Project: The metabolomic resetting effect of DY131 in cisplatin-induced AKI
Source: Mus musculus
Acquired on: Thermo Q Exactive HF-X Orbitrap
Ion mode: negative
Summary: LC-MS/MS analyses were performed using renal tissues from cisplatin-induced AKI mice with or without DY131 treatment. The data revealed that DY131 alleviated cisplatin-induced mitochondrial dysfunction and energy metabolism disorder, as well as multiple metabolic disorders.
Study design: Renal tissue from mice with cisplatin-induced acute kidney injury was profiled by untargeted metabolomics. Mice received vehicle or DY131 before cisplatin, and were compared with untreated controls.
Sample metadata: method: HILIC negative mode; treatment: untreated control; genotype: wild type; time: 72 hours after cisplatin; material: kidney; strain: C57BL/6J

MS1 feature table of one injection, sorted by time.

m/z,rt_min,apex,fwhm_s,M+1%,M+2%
221.066,6.89,5.5e4,47,-,-
236.022,6.89,3.2e4,5,-,-
335.079,6.90,1.9e5,4,-,-
451.086,6.90,1.5e5,4,-,-
251.003,6.90,7.4e4,4,-,-
296.051,6.90,7.4e4,4,-,-
459.599,6.90,6.3e4,5,-,-
207.014,6.90,3.9e4,8,-,-
187.096,6.90,3.5e4,4,-,-
288.120,6.92,7.3e4,6,-,-
126.030,6.92,7.0e4,89,-,-
199.000,6.92,6.7e4,5,-,-
153.990,6.92,4.3e4,6,-,-
324.094,6.93,1.9e5,5,-,-
109.039,6.93,3.8e4,4,-,-
116.034,6.95,1.4e5,9,-,-
227.114,6.95,1.0e5,5,-,-
244.013,6.96,5.0e4,5,-,-
91.029,6.96,4.3e4,7,-,-
168.027,6.98,2.6e5,5,-,-
337.062,6.98,1.8e5,5,-,-
145.560,6.98,1.3e5,5,-,-
228.048,6.98,8.1e4,5,-,-
353.036,6.98,7.9e4,5,-,-
96.968,6.99,2.0e5,32,-,-
171.102,6.99,1.2e5,27,-,-
806.132,6.99,1.1e5,4,-,-
191.019,6.99,6.9e4,38,-,-
359.044,6.99,6.6e4,6,-,-
375.019,6.99,5.1e4,5,-,-
305.135,6.99,3.2e4,10,-,-
380.058,6.99,2.6e4,9,-,-
112.998,7.01,7.8e4,19,-,-
245.971,7.01,3.9e4,5,-,-
145.061,7.02,5.5e4,7,-,-
174.991,7.02,5.0e4,18,-,-
483.044,7.04,9.0e4,4,-,-
140.034,7.04,2.1e4,10,-,-
341.146,7.05,7.1e4,6,-,-
459.599,7.05,4.8e4,4,-,-
177.039,7.07,2.3e5,5,-,-
282.252,7.07,2.7e4,5,-,-
570.076,7.08,1.4e5,4,-,-
204.050,7.08,5.9e4,5,-,-
301.065,7.08,3.6e4,4,-,-
187.097,7.08,3.4e4,8,-,-
303.233,7.08,1.6e4,7,-,-
236.987,7.10,2.0e5,10,-,-
314.965,7.10,7.7e4,5,-,-
85.003,7.10,6.3e4,7,-,-
267.096,7.10,5.1e4,3,-,-
235.991,7.10,4.8e4,8,-,-
300.120,7.10,4.4e4,4,-,-
327.002,7.10,3.8e4,4,-,-
297.243,7.10,2.7e4,6,-,-
173.081,7.10,2.6e4,26,-,-
287.049,7.12,1.1e5,6,-,-
114.018,7.12,9.5e4,49,-,-
156.000,7.12,3.3e4,26,-,-
163.024,7.13,8.7e4,9,-,-
100.003,7.13,2.6e4,30,-,-
321.130,7.13,1.9e4,5,-,-
269.212,7.13,1.9e4,26,-,-
226.048,7.15,1.1e5,4,-,-
300.085,7.15,8.3e4,3,-,-
359.193,7.15,5.0e4,4,-,-
455.096,7.15,4.7e4,4,-,-
619.069,7.15,4.5e4,5,-,-
167.996,7.15,2.4e4,10,-,-
203.030,7.16,1.4e5,5,-,-
196.985,7.16,9.3e4,6,-,-
336.023,7.16,3.4e4,6,-,-
359.050,7.16,3.3e4,4,-,-
214.996,7.16,2.9e4,5,-,-
302.135,7.18,2.6e5,5,9,-
261.109,7.18,2.8e4,11,-,-
211.996,7.18,2.6e4,7,-,-
351.056,7.19,1.5e5,4,-,-
116.070,7.19,1.3e5,16,-,-
135.029,7.19,6.5e4,22,-,-
204.098,7.19,2.9e4,5,-,-
169.061,7.19,1.6e4,21,-,-
227.201,7.19,1.3e4,10,-,-
299.136,7.21,7.7e4,8,-,-
490.014,7.21,5.9e4,5,-,-
239.114,7.22,2.1e5,4,-,-
189.051,7.22,1.1e5,4,-,-
325.053,7.22,2.5e4,4,-,-
264.108,7.22,2.0e4,4,-,-
271.227,7.22,8.9e3,7,-,-
418.042,7.24,1.7e5,8,31,-
799.160,7.24,3.5e4,4,-,-
259.129,7.24,3.3e4,4,-,-
362.999,7.24,2.3e4,4,-,-
837.089,7.24,1.8e4,8,-,-
295.227,7.24,1.6e4,29,-,-
172.957,7.26,5.9e4,20,-,-
350.015,7.26,3.7e4,4,-,-
192.066,7.26,1.5e4,10,-,-
542.081,7.27,2.3e5,5,-,-
243.027,7.27,8.2e4,5,-,-
563.031,7.27,3.3e4,5,-,-
154.061,7.29,1.4e5,22,-,-
194.905,7.29,5.9e4,22,-,-
296.037,7.29,5.1e4,5,-,-
231.098,7.29,2.5e4,6,-,-
196.993,7.29,1.7e4,5,-,-
257.006,7.30,1.2e5,6,-,-
247.093,7.30,9.3e4,5,-,-
231.941,7.30,3.3e4,5,-,-
153.029,7.30,1.8e4,14,-,-
275.124,7.30,1.8e4,7,-,-
330.996,7.30,1.5e4,5,-,-
171.005,7.32,2.6e5,6,-,-
329.011,7.32,8.4e4,5,-,-
274.104,7.32,4.7e4,5,-,-
307.114,7.33,2.2e5,5,10,-
175.035,7.33,2.0e5,3,-,-
158.008,7.33,7.6e4,5,-,-
304.114,7.33,6.7e4,5,-,-
286.104,7.33,1.9e4,5,-,-
572.090,7.33,1.9e4,4,-,-
116.034,7.35,1.6e5,6,-,-
222.977,7.35,1.4e5,6,-,-
321.130,7.35,7.3e4,6,-,-
266.939,7.35,7.2e4,8,-,-
210.910,7.35,6.9e4,9,-,-
242.936,7.35,6.5e4,8,-,-
388.095,7.35,5.2e4,4,-,-
244.959,7.35,4.1e4,4,-,-
447.066,7.35,3.0e4,4,-,-
578.042,7.35,2.8e4,6,-,-
164.071,7.35,1.7e4,8,-,-
282.944,7.37,1.8e5,7,-,-
168.006,7.37,8.8e4,6,-,-
202.035,7.37,5.0e4,6,-,-
264.933,7.37,4.2e4,6,-,-
257.125,7.37,3.7e4,8,-,-
338.001,7.37,2.1e4,6,-,-
279.566,7.38,7.7e4,4,-,-
315.060,7.38,6.7e4,4,-,-
260.088,7.38,4.7e4,8,-,-
278.967,7.38,4.4e4,4,-,-
342.911,7.38,4.1e4,6,-,-
242.078,7.38,2.3e4,7,-,-
212.998,7.38,2.1e4,8,-,-
309.969,7.38,1.2e4,7,-,-
573.076,7.40,2.0e5,5,20,-
260.956,7.40,1.3e5,5,-,-
580.047,7.40,6.4e4,4,-,-
160.910,7.40,1.9e4,18,-,-
330.970,7.40,1.6e4,5,-,-
563.032,7.40,1.6e4,7,-,-
239.077,7.41,4.3e4,11,-,-
282.251,7.41,2.1e4,9,-,-
403.555,7.43,1.9e5,5,29,-
180.062,7.43,9.5e4,8,-,-
367.093,7.43,5.5e4,4,-,-
808.116,7.43,4.0e4,4,-,-
125.899,7.43,3.6e4,39,-,-
306.857,7.43,2.2e4,8,-,-
199.169,7.43,1.7e4,22,-,-
164.034,7.43,1.7e4,8,-,-
516.052,7.45,2.1e5,7,16,-
498.042,7.45,1.5e5,8,-,-
497.023,7.45,7.7e4,6,-,-
157.122,7.45,5.9e4,16,-,-
174.991,7.45,3.5e4,7,-,-
312.855,7.45,3.3e4,9,-,-
353.015,7.45,3.2e4,7,-,-
309.856,7.45,3.0e4,10,-,-
335.989,7.45,2.8e4,6,-,-
158.909,7.45,2.5e4,16,-,-
314.857,7.45,1.8e4,7,-,-
330.996,7.45,1.8e4,6,-,-
343.090,7.46,6.8e4,4,-,-
546.063,7.46,5.3e4,9,-,-
82.953,7.46,4.9e4,42,-,-
288.949,7.46,4.8e4,11,-,-
335.005,7.46,3.6e4,5,-,-
311.856,7.46,2.0e4,8,-,-
287.953,7.46,1.6e4,5,-,-
226.995,7.48,7.8e4,6,-,-
188.019,7.48,6.2e4,5,-,-
166.983,7.48,4.4e4,44,-,-
231.017,7.48,3.5e4,6,-,-
557.079,7.49,1.9e5,4,-,-
483.042,7.49,8.6e4,6,-,-
528.052,7.49,8.2e4,9,-,-
424.033,7.49,6.6e4,4,-,-
428.059,7.49,6.0e4,4,-,-
465.032,7.49,4.3e4,7,-,-
458.048,7.49,4.2e4,7,-,-
409.053,7.49,3.0e4,4,-,-
233.154,7.49,2.4e4,11,-,-
196.001,7.49,2.3e4,11,-,-
250.145,7.49,1.6e4,6,-,-
501.053,7.51,2.1e5,5,-,-
405.072,7.51,9.7e4,4,-,-
310.854,7.51,2.3e4,8,-,-
326.005,7.52,1.7e5,4,-,-
518.068,7.52,1.5e5,3,-,-
422.024,7.52,1.1e5,4,-,-
184.001,7.52,1.0e5,6,-,-
231.967,7.52,4.7e4,4,-,-
144.065,7.54,5.1e4,199,-,-
174.003,7.54,4.4e4,5,-,-
343.020,7.55,2.6e5,7,-,-
328.940,7.55,1.1e5,4,-,-
168.990,7.55,9.4e4,8,-,-
287.017,7.55,7.9e4,6,-,-
248.983,7.55,7.6e4,9,-,-
349.967,7.55,4.4e4,5,-,-
145.049,7.55,3.4e4,40,-,-
402.986,7.55,3.2e4,8,-,-
261.001,7.57,1.3e5,13,-,-
79.956,7.57,8.2e4,6,-,-
496.073,7.57,8.2e4,6,-,-
402.068,7.57,3.6e4,4,-,-
114.055,7.58,6.4e4,22,-,-
212.962,7.58,3.4e4,7,-,-
185.081,7.58,3.2e4,14,-,-
760.066,7.60,1.7e5,4,-,-
125.034,7.60,3.5e4,17,-,-
359.050,7.61,1.1e5,5,-,-
430.038,7.61,8.9e4,4,-,-
179.037,7.61,8.3e4,35,-,-
834.114,7.61,7.7e4,4,-,-
296.914,7.61,5.1e4,5,-,-
116.070,7.63,1.2e5,129,-,-
370.960,7.63,8.2e4,7,-,-
218.946,7.63,3.6e4,8,-,-
308.978,7.63,3.3e4,18,-,-
129.018,7.65,2.6e5,6,-,-
333.058,7.65,2.5e5,4,-,-
278.967,7.65,2.1e5,6,-,-
254.958,7.65,1.2e5,6,-,-
338.934,7.65,1.0e5,6,-,-
238.905,7.65,7.5e4,6,-,-
326.978,7.66,1.4e5,5,-,-
85.028,7.66,1.2e5,5,-,-
211.001,7.66,8.2e4,5,-,-
214.012,7.66,6.7e4,5,-,-
401.024,7.66,5.2e4,6,-,-
336.023,7.66,4.4e4,3,-,-
311.979,7.66,3.2e4,4,-,-
622.068,7.66,3.0e4,4,-,-
100.003,7.66,2.1e4,9,-,-
226.012,7.68,1.2e5,12,-,-
419.541,7.68,7.6e4,7,-,-
308.854,7.68,1.9e4,7,-,-
240.870,7.68,1.5e4,7,-,-
194.021,7.69,1.4e5,14,-,-
495.042,7.69,1.0e5,5,-,-
463.017,7.69,1.0e5,5,-,-
312.855,7.69,5.1e4,15,-,-
195.050,7.69,3.9e4,14,-,-
413.022,7.69,3.6e4,4,-,-
246.985,7.69,3.1e4,14,-,-
159.065,7.69,2.8e4,57,-,-
150.055,7.69,2.3e4,7,-,-
284.267,7.69,2.1e4,7,-,-
177.003,7.69,2.0e4,6,-,-
420.043,7.69,1.9e4,8,-,-
163.024,7.69,1.7e4,14,-,-
274.057,7.71,2.0e5,4,-,-
213.027,7.71,1.3e5,5,-,-
273.001,7.71,7.7e4,8,-,-
196.001,7.71,5.1e4,7,-,-
242.006,7.71,4.6e4,8,-,-
309.856,7.71,3.6e4,14,-,-
334.957,7.71,3.5e4,3,-,-
310.854,7.71,3.0e4,14,-,-
446.071,7.72,1.2e5,5,-,-
266.088,7.72,3.3e4,7,-,-
464.079,7.72,3.2e4,4,-,-
840.088,7.72,2.3e4,9,-,-
484.026,7.74,2.3e5,4,-,-
487.099,7.74,1.8e5,4,-,-
547.119,7.74,1.2e5,4,-,-
367.027,7.74,4.1e4,9,-,-
520.118,7.74,3.8e4,4,-,-
621.083,7.75,6.5e4,6,-,-
135.044,7.75,4.3e4,17,-,-
271.104,7.75,4.1e4,5,-,-
360.082,7.75,3.9e4,8,-,-
306.856,7.75,2.9e4,13,-,-
244.022,7.77,9.2e4,8,-,-
398.015,7.77,8.6e4,6,-,-
396.037,7.77,3.4e4,4,-,-
181.985,7.77,3.1e4,16,-,-
366.546,7.77,2.8e4,5,-,-
129.055,7.79,7.5e4,6,-,-
191.019,7.79,7.4e4,14,-,-
154.061,7.79,7.2e4,18,-,-
380.999,7.79,3.0e4,5,-,-
476.092,7.79,2.7e4,7,-,-
270.002,7.79,2.4e4,6,-,-
180.066,7.79,2.3e4,7,-,-
177.040,7.79,2.2e4,7,-,-
162.055,7.79,2.1e4,12,-,-
253.217,7.79,1.8e4,15,-,-
695.085,7.80,1.5e5,4,-,-
184.984,7.80,8.7e4,6,-,-
166.974,7.80,7.0e4,7,-,-
369.021,7.80,6.7e4,6,-,-
455.046,7.80,5.5e4,6,-,-
376.979,7.80,3.5e4,7,-,-
297.152,7.80,3.4e4,21,-,-
158.909,7.80,3.1e4,14,-,-
92.024,7.80,2.4e4,13,-,-
258.038,7.80,2.4e4,7,-,-
378.994,7.82,2.4e5,4,-,-
205.037,7.82,8.8e4,48,-,-
209.029,7.82,4.4e4,8,-,-
102.018,7.82,3.7e4,15,-,-
384.995,7.82,3.0e4,7,-,-
415.990,7.82,2.7e4,8,-,-
287.953,7.82,2.1e4,11,-,-
280.236,7.82,1.9e4,6,-,-
295.227,7.82,1.7e4,8,-,-
338.038,7.83,1.7e5,5,-,-
268.013,7.83,1.6e5,4,-,-
210.991,7.83,1.3e5,4,-,-
199.001,7.83,8.8e4,7,-,-
189.039,7.83,7.4e4,6,-,-
288.949,7.83,7.0e4,14,-,-
497.023,7.83,5.4e4,6,-,-
330.996,7.83,3.9e4,14,-,-
320.028,7.83,2.8e4,6,-,-
260.041,7.83,1.6e4,5,-,-
160.039,7.83,1.3e4,7,-,-
246.062,7.85,1.8e5,3,-,-
311.001,7.85,1.2e5,4,-,-
231.027,7.86,1.4e5,6,-,-
275.124,7.86,6.7e4,4,-,-
500.022,7.86,2.2e4,5,-,-
293.176,7.86,1.8e4,7,-,-
418.039,7.86,1.5e4,5,-,-
168.990,7.88,1.6e5,6,-,-
266.958,7.90,1.4e5,6,-,-
113.023,7.90,6.9e4,8,-,-
555.062,7.90,4.4e4,4,-,-
150.055,7.90,1.4e4,6,-,-
406.049,7.91,1.1e5,4,-,-
661.074,7.91,1.0e5,6,-,-
184.001,7.91,5.2e4,4,-,-
98.955,7.93,2.2e5,11,-,-
196.894,7.93,1.6e5,10,-,-
292.922,7.93,1.4e5,8,-,-
414.845,7.93,1.1e5,7,-,-
314.905,7.93,6.6e4,12,-,-
158.924,7.93,6.2e4,8,-,-
445.016,7.93,5.3e4,6,-,-
512.822,7.93,4.7e4,7,-,-
199.169,7.93,1.7e4,10,-,-
268.982,7.94,4.8e4,8,-,-
278.949,7.94,3.7e4,7,-,-
412.882,7.94,3.7e4,7,-,-
190.035,7.96,7.5e4,7,-,-
189.003,7.96,7.0e4,4,-,-
297.039,7.96,4.3e4,4,-,-
257.006,7.96,3.3e4,14,-,-
168.102,7.96,2.2e4,9,-,-
294.962,7.97,1.5e5,4,-,-
234.941,7.97,1.2e5,6,-,-
259.022,7.97,1.2e5,10,-,-
156.990,7.97,9.1e4,6,-,-
334.879,7.97,6.7e4,8,-,-
499.037,7.97,5.0e4,4,-,-
102.055,7.97,4.1e4,12,-,-
196.037,7.99,1.6e5,10,-,-
254.913,7.99,9.0e4,9,-,-
223.986,7.99,6.0e4,5,-,-
460.065,7.99,2.2e4,8,-,-
233.154,7.99,2.2e4,18,-,-
580.057,8.00,5.2e4,5,-,-
360.035,8.02,1.9e5,5,-,-
132.029,8.02,1.2e5,5,-,-
677.112,8.02,8.7e4,5,-,-
320.989,8.02,8.5e4,5,-,-
317.146,8.02,3.1e4,6,-,-
306.962,8.02,2.5e4,4,-,-
438.020,8.04,1.7e5,4,-,-
322.957,8.05,1.8e5,5,-,-
340.968,8.05,7.1e4,3,-,-
153.006,8.05,5.9e4,5,-,-
217.119,8.05,5.7e4,6,-,-
259.970,8.05,5.2e4,11,-,-
198.982,8.05,2.6e4,6,-,-
325.082,8.07,2.5e5,4,-,-
292.947,8.07,9.6e4,6,-,-
281.031,8.07,6.6e4,4,-,-
375.046,8.07,4.5e4,7,-,-
219.977,8.07,4.5e4,4,-,-
442.016,8.07,4.4e4,7,-,-
80.962,8.07,3.6e4,14,-,-
222.014,8.07,3.5e4,5,-,-
326.988,8.07,3.5e4,9,-,-
344.039,8.07,2.6e4,4,-,-
